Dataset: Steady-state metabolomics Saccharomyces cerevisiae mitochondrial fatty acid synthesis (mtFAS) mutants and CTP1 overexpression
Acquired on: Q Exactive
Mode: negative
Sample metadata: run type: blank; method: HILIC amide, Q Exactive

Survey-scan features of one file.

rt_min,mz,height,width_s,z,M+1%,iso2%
1.08,78.959,3.1e6,1,-,-,-
1.08,99.926,1.7e6,2,-,-,-
1.08,115.921,4.8e6,1,1,10,-
1.08,98.025,3.6e6,6,-,-,-
1.08,117.929,2.7e6,7,-,-,-
1.08,261.835,2.1e6,1,-,-,-
1.08,503.162,1.9e6,1,-,-,-
1.09,109.041,7.6e6,1,-,-,-
1.09,217.003,1.5e6,2,-,-,-
1.09,134.898,1.8e6,2,-,-,-
1.09,158.939,1.6e6,2,-,-,-
1.09,75.009,1.4e6,2,-,-,-
1.09,194.928,1.3e6,1,-,-,-
1.10,128.036,2.5e6,11,-,-,-
1.10,138.971,2.1e6,2,-,-,-
1.10,82.030,6.1e6,1,-,-,-
1.10,82.041,4.5e6,1,-,-,-
1.10,151.051,2.1e6,3,-,-,-
1.10,176.998,1.5e6,2,-,-,-
1.11,158.072,4.9e6,2,-,-,-
1.11,139.052,1.9e6,2,-,-,-
1.11,156.032,1.3e6,1,-,-,-
1.11,141.021,5.1e6,1,-,-,-
1.11,81.046,4.5e6,2,-,-,-
1.11,118.005,3.4e6,1,-,-,-
1.11,144.044,3.1e6,1,-,-,-
1.11,94.030,2.6e6,10,-,-,-
1.11,145.016,1.8e6,1,-,-,-
1.11,120.061,1.6e6,2,-,-,-
1.11,140.026,1.5e6,1,-,-,-
1.11,171.031,1.5e6,1,-,-,-
1.11,192.078,1.4e6,2,-,-,-
1.11,186.042,1.4e6,1,-,-,-
1.11,198.042,1.4e6,1,-,-,-
1.11,142.016,1.4e6,1,-,-,-
1.13,283.264,2.4e6,5,-,-,-
1.13,255.233,2.2e6,3,1,26,-
1.15,82.041,6.6e6,2,-,-,-
1.15,106.038,4.3e6,1,-,-,-
1.15,102.010,2.3e6,2,-,-,-
